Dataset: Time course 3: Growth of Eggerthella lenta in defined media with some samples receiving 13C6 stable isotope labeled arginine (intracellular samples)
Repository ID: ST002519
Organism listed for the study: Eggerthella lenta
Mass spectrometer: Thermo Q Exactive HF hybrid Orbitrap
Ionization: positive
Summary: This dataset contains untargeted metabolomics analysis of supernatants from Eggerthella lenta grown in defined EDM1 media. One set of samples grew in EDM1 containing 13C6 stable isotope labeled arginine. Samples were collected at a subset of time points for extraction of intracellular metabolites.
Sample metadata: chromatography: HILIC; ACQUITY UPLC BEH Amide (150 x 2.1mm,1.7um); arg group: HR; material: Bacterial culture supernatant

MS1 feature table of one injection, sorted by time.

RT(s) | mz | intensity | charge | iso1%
552 | 193.930 | 1.2e5 | - | -
552 | 61.040 | 1.2e5 | - | -
552 | 214.040 | 6.8e4 | - | -
552 | 106.050 | 6.3e4 | - | -
552 | 584.358 | 6.1e4 | - | -
552 | 95.049 | 2.9e5 | - | -
552 | 234.115 | 6.6e4 | - | -
552 | 214.126 | 5.8e4 | - | -
553 | 348.857 | 2.6e5 | - | -
553 | 105.045 | 2.1e5 | - | -
553 | 214.115 | 1.4e5 | - | -
553 | 468.817 | 6.6e4 | - | -
553 | 159.027 | 4.9e4 | - | -
554 | 179.140 | 3.4e5 | - | -
554 | 196.160 | 2.0e5 | - | -
554 | 214.060 | 1.1e5 | - | -
554 | 200.192 | 8.1e4 | - | -
554 | 154.017 | 7.5e4 | - | -
554 | 214.133 | 6.0e4 | - | -
554 | 214.214 | 3.9e4 | - | -
554 | 196.180 | 1.7e5 | - | -
554 | 416.861 | 6.5e4 | - | -
554 | 145.986 | 5.7e4 | - | -
554 | 606.370 | 4.2e4 | - | -
554 | 190.123 | 4.2e4 | - | -
555 | 120.103 | 3.2e5 | - | -
555 | 196.961 | 2.8e5 | - | -
555 | 446.834 | 1.6e5 | - | -
555 | 210.059 | 1.3e5 | - | -
555 | 120.966 | 1.0e5 | - | -
555 | 438.843 | 6.3e4 | - | -
555 | 123.964 | 5.6e4 | - | -
555 | 218.944 | 5.5e4 | - | -
555 | 239.149 | 3.9e4 | - | -
556 | 278.876 | 8.4e4 | - | -
556 | 100.039 | 7.2e4 | - | -
556 | 214.210 | 6.0e4 | - | -
556 | 213.974 | 5.9e4 | - | -
556 | 214.053 | 4.3e4 | - | -
556 | 518.318 | 3.8e4 | - | -
556 | 219.048 | 6.1e4 | - | -
556 | 300.858 | 5.0e4 | - | -
557 | 448.835 | 6.1e4 | - | -
558 | 158.024 | 1.5e5 | - | -
558 | 197.168 | 8.9e4 | - | -
558 | 60.045 | 3.7e5 | - | -
558 | 88.076 | 1.5e5 | - | -
558 | 216.081 | 1.2e5 | - | -
559 | 540.331 | 4.2e4 | - | -
559 | 195.123 | 4.2e4 | - | -
560 | 200.074 | 5.2e4 | - | -
561 | 214.972 | 1.6e5 | - | -
561 | 105.954 | 6.7e4 | - | -
561 | 78.042 | 4.4e4 | - | -
562 | 214.029 | 3.0e5 | - | -
562 | 214.060 | 1.3e5 | - | -
562 | 214.126 | 6.6e4 | - | -
562 | 345.229 | 5.4e4 | - | -
562 | 196.117 | 5.2e4 | - | -
563 | 90.055 | 5.3e5 | - | -
563 | 146.980 | 5.1e5 | - | -
563 | 196.161 | 2.3e5 | - | -
563 | 103.956 | 1.4e5 | - | -
563 | 121.966 | 1.1e5 | - | -
563 | 106.050 | 6.0e4 | - | -
563 | 405.951 | 5.7e4 | - | -
563 | 218.091 | 5.4e4 | - | -
563 | 389.884 | 5.3e4 | - | -
563 | 214.070 | 4.3e5 | - | -
563 | 214.112 | 3.4e5 | - | -
563 | 196.180 | 1.8e5 | - | -
563 | 178.059 | 1.3e5 | - | -
563 | 240.925 | 7.4e4 | - | -
563 | 220.170 | 4.4e4 | - | -
564 | 215.081 | 1.0e5 | - | -
564 | 162.097 | 2.9e5 | - | -
564 | 74.078 | 2.7e5 | - | -
564 | 88.076 | 1.7e5 | - | -
564 | 157.074 | 1.7e5 | - | -
564 | 139.050 | 6.7e4 | - | -
564 | 95.060 | 6.4e4 | - | -
565 | 459.248 | 1.5e5 | - | -
565 | 83.060 | 9.5e4 | - | -
565 | 120.081 | 2.9e5 | - | -
565 | 100.112 | 1.5e5 | - | -
565 | 371.316 | 7.9e4 | - | -
565 | 76.030 | 7.2e4 | - | -
566 | 176.117 | 5.6e5 | 1 | 19
566 | 185.128 | 3.4e5 | - | -
566 | 362.268 | 3.3e5 | 1 | 34
566 | 163.129 | 3.1e5 | - | -
566 | 119.119 | 2.0e5 | - | -
566 | 76.031 | 1.9e5 | - | -
566 | 75.070 | 1.5e5 | - | -
566 | 639.380 | 1.3e5 | - | -
566 | 130.098 | 1.3e5 | - | -
566 | 721.534 | 1.2e5 | - | -
566 | 163.109 | 1.0e5 | - | -
566 | 383.253 | 6.0e4 | - | -
567 | 541.403 | 5.0e5 | - | -
567 | 203.122 | 3.3e5 | - | -
567 | 198.181 | 1.7e5 | - | -
567 | 90.090 | 1.6e5 | - | -
567 | 60.052 | 1.4e5 | - | -
567 | 136.146 | 1.4e5 | - | -
567 | 540.400 | 1.2e5 | - | -
567 | 90.316 | 1.2e5 | - | -
567 | 90.318 | 1.1e5 | - | -
567 | 60.051 | 9.8e4 | - | -
567 | 134.111 | 9.1e4 | - | -
567 | 78.042 | 6.8e4 | - | -
567 | 181.826 | 4.6e5 | - | -
567 | 180.456 | 4.4e5 | - | -
567 | 180.452 | 1.7e5 | - | -
567 | 61.059 | 1.2e5 | - | -
567 | 281.064 | 7.2e4 | - | -
568 | 89.089 | 2.7e5 | - | -
568 | 181.114 | 2.2e5 | - | -
568 | 167.089 | 9.6e4 | - | -
569 | 181.159 | 3.5e5 | - | -
569 | 214.115 | 1.8e5 | - | -
569 | 117.104 | 2.2e5 | - | -
570 | 214.067 | 2.1e5 | - | -
570 | 134.130 | 9.2e4 | - | -
571 | 301.098 | 1.7e5 | - | -
572 | 129.102 | 2.0e5 | - | -
572 | 153.133 | 1.3e5 | - | -
572 | 214.119 | 1.2e5 | - | -
572 | 132.115 | 9.4e4 | - | -
572 | 145.170 | 9.2e4 | - | -
572 | 167.154 | 7.3e4 | - | -
572 | 162.097 | 6.7e4 | - | -
572 | 213.974 | 6.2e4 | - | -
572 | 219.048 | 5.3e4 | - | -
572 | 169.095 | 2.3e5 | - | -
572 | 196.180 | 1.6e5 | - | -
572 | 134.081 | 5.1e4 | - | -
573 | 158.081 | 5.0e4 | - | -
573 | 101.107 | 9.4e4 | - | -
573 | 116.107 | 5.5e4 | - | -
573 | 115.123 | 4.8e4 | - | -
574 | 90.055 | 4.9e5 | - | -
574 | 111.092 | 2.5e5 | - | -
574 | 214.972 | 1.9e5 | - | -
574 | 213.213 | 1.6e5 | - | -
574 | 120.713 | 6.7e4 | - | -
574 | 214.203 | 6.0e4 | - | -
574 | 95.060 | 4.1e4 | - | -
574 | 70.065 | 4.8e5 | - | -
574 | 493.156 | 1.4e5 | - | -
574 | 119.081 | 1.3e5 | - | -
574 | 103.077 | 1.1e5 | - | -
574 | 130.050 | 8.4e4 | - | -
574 | 331.140 | 7.3e4 | - | -
574 | 217.098 | 5.1e4 | - | -
574 | 196.187 | 4.9e4 | - | -
574 | 150.113 | 4.2e4 | - | -
575 | 140.118 | 4.9e5 | - | -
575 | 102.093 | 4.1e5 | - | -
575 | 122.084 | 3.1e5 | - | -
575 | 142.004 | 2.0e5 | - | -
575 | 270.204 | 1.6e5 | - | -
575 | 136.107 | 1.4e5 | - | -
575 | 138.571 | 1.2e5 | - | -
575 | 73.075 | 1.1e5 | - | -
575 | 274.217 | 1.0e5 | - | -
575 | 121.463 | 7.9e4 | - | -
575 | 429.117 | 7.8e4 | - | -
575 | 329.140 | 7.7e4 | - | -
575 | 137.657 | 7.2e4 | - | -
575 | 138.574 | 6.9e4 | - | -
575 | 134.094 | 4.9e4 | - | -
575 | 114.128 | 4.8e4 | - | -
576 | 139.123 | 1.8e5 | - | -
576 | 86.060 | 1.5e5 | - | -
576 | 395.179 | 1.4e5 | - | -
576 | 427.117 | 1.2e5 | - | -
576 | 140.108 | 8.2e4 | - | -
576 | 159.026 | 5.4e4 | - | -
576 | 195.123 | 5.0e4 | - | -
576 | 462.146 | 4.8e4 | - | -
576 | 117.139 | 4.8e4 | - | -
576 | 214.210 | 4.4e4 | - | -
576 | 87.092 | 4.3e5 | - | -
576 | 95.049 | 3.5e5 | - | -
576 | 214.064 | 1.7e5 | - | -
576 | 213.207 | 1.2e5 | - | -
576 | 97.076 | 8.7e4 | - | -
576 | 238.039 | 8.1e4 | - | -
576 | 106.050 | 4.7e4 | - | -
576 | 240.038 | 4.3e4 | - | -
576 | 192.102 | 4.0e4 | - | -
577 | 121.062 | 1.3e5 | - | -
577 | 214.105 | 5.2e5 | - | -
577 | 160.096 | 4.0e5 | - | -
577 | 121.094 | 3.3e5 | - | -
577 | 196.180 | 1.5e5 | - | -
577 | 138.127 | 9.1e4 | - | -
577 | 138.146 | 7.6e4 | - | -
577 | 181.157 | 5.5e4 | - | -
577 | 562.845 | 4.6e4 | - | -
578 | 214.070 | 3.9e5 | - | -
578 | 120.081 | 2.9e5 | - | -
578 | 150.058 | 1.9e5 | - | -
578 | 197.134 | 1.5e5 | - | -
578 | 179.124 | 9.6e4 | - | -
578 | 182.145 | 8.7e4 | - | -
578 | 290.010 | 7.9e4 | - | -
578 | 198.177 | 2.3e5 | - | -
578 | 214.127 | 8.4e4 | - | -
578 | 106.050 | 4.4e4 | - | -
578 | 378.032 | 4.4e4 | - | -
579 | 88.076 | 2.5e5 | - | -
579 | 292.011 | 7.9e4 | - | -
579 | 141.983 | 7.2e4 | - | -
579 | 98.961 | 6.9e4 | - | -
579 | 214.051 | 6.4e4 | - | -
579 | 389.988 | 6.3e4 | - | -
579 | 196.120 | 6.1e4 | - | -
579 | 387.987 | 6.0e4 | - | -
579 | 182.190 | 5.2e4 | - | -
579 | 209.092 | 4.5e4 | - | -
579 | 139.988 | 1.9e5 | - | -
579 | 294.006 | 4.7e4 | - | -
579 | 282.058 | 4.5e4 | - | -
579 | 163.965 | 3.9e4 | - | -
580 | 182.123 | 1.1e5 | - | -
580 | 293.908 | 6.7e4 | - | -
580 | 195.123 | 4.4e4 | - | -
581 | 184.986 | 6.2e5 | 1 | 7
581 | 90.055 | 5.1e5 | - | -
581 | 60.045 | 4.3e5 | - | -
581 | 145.955 | 8.7e4 | - | -
581 | 78.042 | 5.8e4 | - | -
581 | 134.081 | 4.4e4 | - | -
581 | 215.151 | 4.1e4 | - | -
581 | 236.957 | 1.0e5 | - | -
581 | 142.991 | 5.6e4 | - | -
581 | 161.970 | 5.6e4 | - | -
582 | 143.959 | 2.4e5 | - | -
582 | 116.972 | 6.7e4 | - | -
582 | 114.956 | 5.3e4 | - | -
583 | 214.067 | 2.2e5 | - | -
583 | 106.050 | 4.7e4 | - | -
583 | 159.027 | 4.5e4 | - | -
583 | 64.016 | 4.7e4 | - | -
583 | 73.089 | 3.9e4 | - | -
584 | 214.030 | 2.8e5 | - | -
584 | 196.159 | 2.1e5 | - | -
584 | 197.167 | 8.3e4 | - | -
584 | 216.074 | 6.1e4 | - | -
584 | 139.050 | 4.4e4 | - | -
584 | 195.931 | 4.0e4 | - | -
585 | 196.180 | 1.6e5 | - | -
586 | 90.055 | 4.6e5 | - | -
586 | 60.045 | 3.8e5 | - | -
586 | 74.060 | 1.6e5 | - | -
586 | 196.152 | 6.3e4 | - | -
586 | 159.121 | 4.9e4 | - | -
586 | 220.170 | 4.6e4 | - | -
586 | 86.060 | 1.5e5 | - | -
586 | 132.104 | 5.0e4 | - | -
587 | 259.060 | 6.9e4 | - | -
587 | 214.046 | 6.6e4 | - | -
588 | 95.049 | 4.1e5 | - | -
588 | 198.181 | 1.4e5 | - | -
588 | 214.060 | 1.2e5 | - | -
588 | 214.123 | 1.2e5 | - | -
588 | 215.034 | 4.5e4 | - | -
588 | 142.004 | 1.9e5 | - | -
588 | 348.858 | 8.1e4 | - | -
588 | 195.124 | 4.2e4 | - | -
589 | 370.840 | 7.9e4 | - | -
589 | 262.908 | 4.4e4 | - | -
589 | 228.233 | 4.1e4 | - | -
589 | 215.077 | 4.0e4 | - | -
590 | 88.076 | 2.0e5 | - | -
590 | 291.907 | 1.3e5 | - | -
590 | 196.156 | 8.5e4 | - | -
590 | 196.121 | 4.9e4 | - | -
590 | 214.036 | 1.6e5 | - | -
591 | 193.930 | 1.1e5 | - | -
591 | 196.166 | 3.3e5 | - | -
591 | 142.948 | 1.7e5 | - | -
591 | 220.891 | 6.1e4 | - | -
591 | 272.863 | 4.0e4 | - | -
593 | 231.111 | 1.5e5 | - | -
593 | 214.151 | 1.4e5 | - | -
593 | 215.081 | 1.1e5 | - | -
593 | 214.126 | 5.6e4 | - | -
593 | 214.211 | 4.7e4 | - | -
594 | 198.177 | 2.6e5 | - | -
594 | 70.065 | 1.8e5 | - | -
594 | 198.195 | 6.9e4 | - | -
594 | 392.928 | 6.6e4 | - | -
594 | 414.910 | 4.0e4 | - | -
594 | 175.119 | 4.9e5 | - | -
594 | 180.136 | 3.1e5 | - | -
594 | 196.161 | 2.3e5 | - | -
594 | 133.097 | 1.9e5 | - | -
594 | 244.041 | 1.2e5 | - | -
594 | 110.071 | 7.6e4 | - | -
594 | 182.136 | 7.2e4 | - | -
594 | 214.040 | 7.2e4 | - | -
594 | 122.081 | 7.0e4 | - | -
594 | 294.951 | 6.7e4 | - | -
594 | 157.084 | 6.5e4 | - | -
594 | 60.258 | 6.5e4 | - | -
594 | 60.257 | 6.4e4 | - | -
594 | 214.048 | 5.7e4 | - | -
594 | 106.050 | 4.3e4 | - | -
594 | 176.103 | 4.0e4 | - | -
594 | 215.151 | 3.9e4 | - | -
595 | 263.013 | 5.0e5 | - | -
595 | 182.123 | 1.3e5 | - | -
595 | 214.053 | 7.3e4 | - | -
595 | 165.097 | 4.7e4 | - | -
595 | 88.076 | 2.2e5 | - | -
596 | 214.067 | 2.5e5 | - | -
596 | 87.092 | 2.3e5 | - | -
596 | 144.957 | 4.6e4 | - | -
597 | 214.030 | 3.2e5 | - | -
597 | 198.177 | 2.6e5 | - | -
597 | 196.187 | 5.4e4 | - | -
597 | 60.045 | 3.9e5 | - | -
597 | 145.170 | 7.6e4 | - | -
597 | 234.948 | 6.2e4 | - | -
597 | 73.076 | 6.2e4 | - | -
597 | 291.898 | 5.5e4 | - | -
597 | 137.983 | 4.6e4 | - | -
598 | 214.147 | 3.4e5 | - | -
598 | 111.092 | 2.1e5 | - | -
598 | 105.045 | 2.0e5 | - | -
598 | 196.183 | 7.6e4 | - | -
598 | 113.107 | 6.3e4 | - | -
598 | 167.154 | 5.3e4 | - | -
598 | 159.027 | 4.8e4 | - | -
598 | 228.232 | 4.1e4 | - | -
599 | 90.055 | 4.7e5 | - | -
599 | 144.066 | 1.4e5 | - | -
599 | 142.939 | 1.3e5 | - | -
599 | 370.830 | 4.4e4 | - | -
599 | 170.129 | 3.9e4 | - | -
599 | 158.024 | 1.6e5 | - | -
599 | 214.140 | 5.4e4 | - | -
600 | 100.112 | 1.5e5 | - | -
600 | 214.203 | 5.5e4 | - | -
600 | 70.065 | 2.2e5 | - | -
600 | 185.983 | 5.9e4 | - | -
601 | 214.070 | 4.2e5 | - | -
601 | 214.050 | 7.6e4 | - | -
601 | 78.042 | 5.9e4 | - | -
602 | 196.151 | 6.9e4 | - | -
602 | 584.859 | 5.0e4 | - | -
602 | 215.035 | 4.3e4 | - | -
603 | 95.049 | 4.8e5 | - | -
603 | 214.144 | 2.4e5 | - | -
603 | 86.060 | 1.9e5 | - | -
603 | 97.969 | 1.5e5 | - | -
603 | 132.104 | 5.6e4 | - | -
603 | 196.119 | 5.5e4 | - | -
603 | 106.050 | 3.9e4 | - | -
603 | 196.180 | 1.8e5 | - | -
603 | 139.123 | 1.7e5 | - | -
603 | 220.170 | 5.0e4 | - | -
604 | 90.055 | 5.0e5 | - | -
604 | 70.065 | 2.0e5 | - | -
604 | 200.074 | 5.9e4 | - | -
604 | 216.073 | 5.3e4 | - | -
604 | 272.863 | 4.5e4 | - | -
604 | 606.872 | 3.9e4 | - | -
604 | 60.045 | 3.5e5 | - | -
604 | 198.177 | 2.4e5 | - | -
604 | 291.907 | 1.2e5 | - | -
604 | 125.071 | 8.8e4 | - | -
604 | 313.016 | 8.3e4 | - | -
604 | 78.042 | 5.7e4 | - | -
604 | 181.988 | 4.6e4 | - | -
605 | 562.846 | 4.3e4 | - | -
606 | 214.030 | 3.3e5 | - | -
606 | 494.813 | 8.0e4 | - | -
606 | 160.031 | 3.9e4 | - | -
607 | 214.039 | 6.3e4 | - | -
607 | 214.132 | 5.9e4 | - | -
608 | 214.144 | 2.8e5 | - | -
608 | 70.065 | 2.2e5 | - | -
608 | 122.097 | 1.2e5 | - | -
608 | 128.019 | 7.8e4 | - | -
608 | 196.184 | 7.7e4 | - | -
608 | 198.194 | 6.9e4 | - | -
608 | 196.222 | 4.9e4 | - | -
609 | 105.045 | 2.2e5 | - | -
609 | 140.962 | 8.8e4 | - | -
609 | 196.153 | 5.9e4 | - | -
610 | 61.040 | 1.6e5 | - | -
610 | 158.019 | 7.0e4 | - | -
610 | 196.119 | 6.0e4 | - | -
610 | 158.024 | 1.8e5 | - | -
611 | 214.138 | 6.3e4 | - | -
611 | 195.122 | 4.1e4 | - | -
